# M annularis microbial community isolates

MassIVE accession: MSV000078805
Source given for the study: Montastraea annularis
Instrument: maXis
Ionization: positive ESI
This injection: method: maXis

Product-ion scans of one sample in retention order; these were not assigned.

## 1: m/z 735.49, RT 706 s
175.14 -> I=5161
264.67 -> I=5375
265.97 -> I=6127
329.25 -> I=4838
420.92 -> I=5375
428.81 -> I=6235
438.79 -> I=4946
492.29 -> I=6127
498.90 -> I=5912
563.81 -> I=4731
645.79 -> I=4731
650.83 -> I=9999
660.30 -> I=4946
687.08 -> I=5053
698.98 -> I=6020
721.97 -> I=5698
733.56 -> I=4946
735.49 -> I=6879

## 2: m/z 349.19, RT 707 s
108.33 -> I=3833
129.07 -> I=2666
166.81 -> I=500
216.92 -> I=3667
238.25 -> I=3000
265.96 -> I=2500
274.40 -> I=2917
299.90 -> I=3750
304.26 -> I=3916
346.31 -> I=3584
347.12 -> I=3000
347.16 -> I=3916
349.19 -> I=9999
349.27 -> I=2583
349.30 -> I=833

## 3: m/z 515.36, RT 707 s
129.14 -> I=3532
158.97 -> I=5151
199.00 -> I=3593
222.09 -> I=2455
222.91 -> I=2455
226.95 -> I=8202
240.92 -> I=2934
243.94 -> I=8681
311.94 -> I=2575
316.87 -> I=2575
330.91 -> I=3174
400.86 -> I=2754
413.27 -> I=2934
424.81 -> I=2695
512.33 -> I=2575
512.86 -> I=2634
513.33 -> I=3232
515.36 -> I=9999

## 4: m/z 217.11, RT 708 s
99.85 -> I=1161
103.42 -> I=1637
129.99 -> I=1042
132.20 -> I=1042
173.11 -> I=1071
175.20 -> I=179
188.11 -> I=1250
192.12 -> I=595
217.11 -> I=9999
217.15 -> I=1517

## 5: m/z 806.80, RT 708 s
146.11 -> I=7587
226.95 -> I=6552
233.84 -> I=6552
265.96 -> I=6552
266.98 -> I=8446
270.98 -> I=6552
303.20 -> I=7587
418.84 -> I=6552
431.82 -> I=9652
510.28 -> I=7070
523.79 -> I=6552
553.32 -> I=7587
662.78 -> I=7758
713.23 -> I=6894
726.25 -> I=7240
747.74 -> I=9999
765.23 -> I=7929
806.49 -> I=6894

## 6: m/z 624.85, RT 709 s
197.97 -> I=3950
216.94 -> I=4201
219.09 -> I=3781
226.96 -> I=9999
265.98 -> I=3781
285.24 -> I=3696
311.31 -> I=4284
352.90 -> I=5966
352.92 -> I=4033
354.89 -> I=4033
451.79 -> I=4033
485.91 -> I=4201
487.92 -> I=3613
488.89 -> I=3613
490.86 -> I=3613
562.81 -> I=3864
621.42 -> I=4118
624.62 -> I=4538

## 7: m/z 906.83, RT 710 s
226.95 -> I=9999
243.66 -> I=3181
265.97 -> I=4243
381.31 -> I=3332
410.27 -> I=3181
420.85 -> I=3332
461.83 -> I=3789
469.92 -> I=4167
545.77 -> I=3864
561.81 -> I=3559
591.73 -> I=3181
595.79 -> I=3559
599.74 -> I=3105
702.86 -> I=5302
785.76 -> I=3257
815.18 -> I=3864
841.73 -> I=3408
857.74 -> I=3332

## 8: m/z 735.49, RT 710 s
158.96 -> I=3733
226.95 -> I=8944
353.84 -> I=4084
360.18 -> I=3239
362.93 -> I=3239
374.81 -> I=3942
394.95 -> I=3098
447.81 -> I=3098
460.83 -> I=3520
466.89 -> I=3027
492.82 -> I=3310
520.31 -> I=3662
520.81 -> I=3027
569.89 -> I=3027
598.86 -> I=3662
603.84 -> I=3027
733.06 -> I=3381
735.49 -> I=9999

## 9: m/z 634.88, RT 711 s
158.97 -> I=6142
226.95 -> I=9999
234.82 -> I=2988
362.93 -> I=6576
416.30 -> I=2934
430.91 -> I=9403
432.92 -> I=3315
469.27 -> I=2827
498.89 -> I=6957
571.30 -> I=2988
598.40 -> I=2827
598.90 -> I=2988
631.10 -> I=2717
631.44 -> I=3696
632.12 -> I=2445
632.18 -> I=2500
633.11 -> I=7280
634.91 -> I=2827

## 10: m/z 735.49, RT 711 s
135.00 -> I=3659
158.96 -> I=4389
216.16 -> I=4389
226.95 -> I=8290
287.14 -> I=3740
330.88 -> I=6015
332.84 -> I=3659
424.80 -> I=3901
465.22 -> I=3820
473.30 -> I=3740
498.90 -> I=3740
554.44 -> I=3659
645.74 -> I=3659
668.76 -> I=3740
670.43 -> I=3740
733.54 -> I=5932
735.49 -> I=9999
735.56 -> I=4065

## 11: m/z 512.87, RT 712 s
97.47 -> I=3022
107.97 -> I=3798
116.05 -> I=3178
175.95 -> I=3642
222.92 -> I=3257
226.95 -> I=9999
242.92 -> I=3642
246.89 -> I=3257
280.93 -> I=3178
311.92 -> I=3567
376.89 -> I=3178
380.94 -> I=3488
451.83 -> I=3488
485.29 -> I=3332
509.96 -> I=5039
510.33 -> I=6513
510.47 -> I=5195
511.34 -> I=3567

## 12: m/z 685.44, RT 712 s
149.51 -> I=7263
226.97 -> I=6578
301.23 -> I=6716
323.22 -> I=6578
352.90 -> I=7125
370.92 -> I=5342
410.39 -> I=6301
447.09 -> I=6578
480.11 -> I=6301
573.85 -> I=5619
575.77 -> I=5481
608.82 -> I=8905
616.46 -> I=5481
620.52 -> I=6578
639.77 -> I=5619
645.82 -> I=7534
659.42 -> I=7949
683.42 -> I=9999

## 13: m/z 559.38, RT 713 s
135.00 -> I=2942
158.97 -> I=3088
161.32 -> I=2942
162.09 -> I=4631
218.94 -> I=2942
226.97 -> I=3530
240.92 -> I=4631
255.93 -> I=3381
327.28 -> I=3896
354.89 -> I=3015
357.15 -> I=3235
378.89 -> I=3088
398.11 -> I=3015
450.82 -> I=3088
466.86 -> I=3969
537.37 -> I=3235
559.38 -> I=9999
559.46 -> I=4926

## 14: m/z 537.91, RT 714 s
129.99 -> I=1892
197.99 -> I=2207
226.95 -> I=2387
265.96 -> I=9999
282.28 -> I=1847
320.86 -> I=1892
336.93 -> I=1802
363.79 -> I=1892
363.92 -> I=1756
369.18 -> I=2162
371.16 -> I=2027
396.15 -> I=1892
467.31 -> I=2027
471.34 -> I=2252
472.15 -> I=2116
506.27 -> I=2252
534.36 -> I=2027
535.37 -> I=3108

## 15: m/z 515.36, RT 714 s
158.96 -> I=6074
226.96 -> I=3481
243.94 -> I=3037
272.92 -> I=3332
311.13 -> I=2888
311.93 -> I=3630
318.46 -> I=3776
319.79 -> I=3776
362.93 -> I=5483
377.23 -> I=3408
379.92 -> I=2964
380.92 -> I=2888
383.18 -> I=3259
422.20 -> I=3037
482.31 -> I=3852
512.83 -> I=4148
513.35 -> I=6742
515.36 -> I=9999

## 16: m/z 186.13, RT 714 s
126.98 -> I=2617
133.07 -> I=2966
143.12 -> I=2035
145.08 -> I=3022
146.09 -> I=2093
147.94 -> I=2151
155.06 -> I=2617
156.06 -> I=1628
158.11 -> I=2617
167.06 -> I=2500
168.07 -> I=2093
169.08 -> I=2441
170.08 -> I=2035
170.10 -> I=2093
171.10 -> I=2441
172.10 -> I=1976
184.10 -> I=2500
186.13 -> I=9999

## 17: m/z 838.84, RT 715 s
146.99 -> I=4179
158.96 -> I=5654
226.95 -> I=9999
362.92 -> I=4179
406.30 -> I=4099
422.84 -> I=3935
430.92 -> I=6723
455.82 -> I=4016
470.82 -> I=4509
541.87 -> I=4509
548.28 -> I=4589
566.89 -> I=4836
588.80 -> I=3689
702.86 -> I=6801
703.84 -> I=3769
754.77 -> I=3935
788.10 -> I=3935
834.57 -> I=3769

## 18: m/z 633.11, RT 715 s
158.96 -> I=9999
193.45 -> I=2964
197.97 -> I=2130
226.95 -> I=7455
226.99 -> I=2639
229.01 -> I=2037
272.93 -> I=2361
294.94 -> I=2130
323.88 -> I=2130
362.92 -> I=5878
430.91 -> I=2685
498.89 -> I=2176
598.89 -> I=2037
630.87 -> I=2314
631.11 -> I=4489
633.11 -> I=2176
633.42 -> I=5000
633.49 -> I=2361

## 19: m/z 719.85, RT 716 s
141.74 -> I=4455
158.96 -> I=5048
226.95 -> I=8813
242.92 -> I=4157
312.89 -> I=5346
348.90 -> I=4455
354.86 -> I=4653
430.92 -> I=7821
431.31 -> I=4257
476.28 -> I=4555
494.27 -> I=4455
502.58 -> I=4555
516.89 -> I=4257
626.81 -> I=5444
635.84 -> I=4653
650.32 -> I=5248
719.48 -> I=9999
719.52 -> I=7031

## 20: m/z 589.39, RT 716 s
100.76 -> I=1950
184.89 -> I=1854
248.13 -> I=2097
318.87 -> I=1950
345.16 -> I=2195
370.99 -> I=1950
387.20 -> I=1902
392.29 -> I=1999
429.59 -> I=2439
443.38 -> I=1950
500.84 -> I=2536
508.31 -> I=2097
519.34 -> I=2732
522.81 -> I=1805
587.41 -> I=5366
589.35 -> I=1950
589.40 -> I=9999
589.45 -> I=1902

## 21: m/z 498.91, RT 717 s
143.78 -> I=600
158.97 -> I=2019
184.89 -> I=1061
217.11 -> I=542
226.95 -> I=9999
277.13 -> I=554
294.94 -> I=669
305.98 -> I=634
324.85 -> I=600
362.92 -> I=1188
363.92 -> I=715
430.92 -> I=542
441.79 -> I=577
475.41 -> I=600
496.33 -> I=1568
496.83 -> I=577
497.34 -> I=680
499.28 -> I=542

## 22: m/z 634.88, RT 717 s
100.67 -> I=2253
132.82 -> I=2253
158.96 -> I=5493
161.04 -> I=2676
226.95 -> I=9296
243.10 -> I=2722
322.87 -> I=2534
324.84 -> I=2207
362.93 -> I=5024
429.82 -> I=2771
430.92 -> I=9999
529.82 -> I=2629
566.89 -> I=3942
620.92 -> I=2253
631.12 -> I=3755
632.12 -> I=2722
633.11 -> I=2817
635.10 -> I=2534

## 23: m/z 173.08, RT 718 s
106.95 -> I=2946
122.59 -> I=5263
126.51 -> I=3051
132.96 -> I=4316
144.08 -> I=2632
145.07 -> I=4421
156.08 -> I=3789
157.09 -> I=5580
158.09 -> I=3999
159.09 -> I=8944
160.10 -> I=2106
171.15 -> I=4106
172.68 -> I=1578
173.08 -> I=9999
173.12 -> I=2842

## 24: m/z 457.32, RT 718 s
135.00 -> I=2362
216.92 -> I=2204
252.88 -> I=4172
255.94 -> I=3464
265.96 -> I=1969
318.95 -> I=3308
320.88 -> I=2678
324.03 -> I=3227
355.10 -> I=3386
371.16 -> I=2678
388.24 -> I=2204
413.27 -> I=1339
415.19 -> I=2993
454.24 -> I=2912
454.78 -> I=4331
455.30 -> I=1969
455.33 -> I=5117
457.31 -> I=9999

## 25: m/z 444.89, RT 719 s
140.18 -> I=9166
158.96 -> I=8541
221.02 -> I=8749
226.48 -> I=9582
226.94 -> I=7291
242.92 -> I=9999
243.95 -> I=9166
260.89 -> I=7499
307.98 -> I=7083
310.91 -> I=9791
312.94 -> I=7708
379.12 -> I=7291
399.18 -> I=8749
427.92 -> I=6458
436.03 -> I=6666
442.19 -> I=9166
442.22 -> I=9999
443.32 -> I=6458

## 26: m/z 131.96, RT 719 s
118.06 -> I=4794
120.04 -> I=1428
130.16 -> I=9999

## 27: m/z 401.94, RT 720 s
99.24 -> I=2727
129.99 -> I=2976
197.97 -> I=9999
215.98 -> I=4133
220.94 -> I=4213
226.95 -> I=2561
250.27 -> I=2148
265.96 -> I=2727
268.97 -> I=1736
271.96 -> I=2644
274.10 -> I=1653
278.90 -> I=2644
300.88 -> I=3967
356.88 -> I=1983
357.89 -> I=2810
359.14 -> I=2314
380.92 -> I=2561
400.38 -> I=2561

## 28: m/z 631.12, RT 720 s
158.96 -> I=7065
226.95 -> I=9999
362.92 -> I=6406
362.97 -> I=2934
425.13 -> I=2934
430.91 -> I=4909
430.97 -> I=3593
492.16 -> I=2993
493.34 -> I=2695
498.90 -> I=6464
568.78 -> I=3112
576.90 -> I=2993
628.40 -> I=3112
628.46 -> I=2934
629.09 -> I=3354
630.92 -> I=3112
631.11 -> I=9877
631.44 -> I=3232

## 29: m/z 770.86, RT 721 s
200.79 -> I=2983
226.95 -> I=9999
294.94 -> I=2486
317.58 -> I=2707
362.92 -> I=4089
413.30 -> I=2983
498.94 -> I=3757
566.88 -> I=2651
634.88 -> I=3315
683.26 -> I=2707
691.76 -> I=2983
694.87 -> I=2541
698.82 -> I=2486
704.26 -> I=3093
726.38 -> I=2817
758.72 -> I=2927
767.59 -> I=2597
770.77 -> I=2597

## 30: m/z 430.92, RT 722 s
150.30 -> I=624
158.96 -> I=1346
191.44 -> I=624
213.02 -> I=657
221.09 -> I=690
226.95 -> I=9999
226.99 -> I=1149
228.98 -> I=788
281.91 -> I=788
359.10 -> I=624
361.17 -> I=723
362.93 -> I=608
387.18 -> I=591
427.38 -> I=640
428.32 -> I=591
429.32 -> I=1100
430.79 -> I=837
431.23 -> I=657
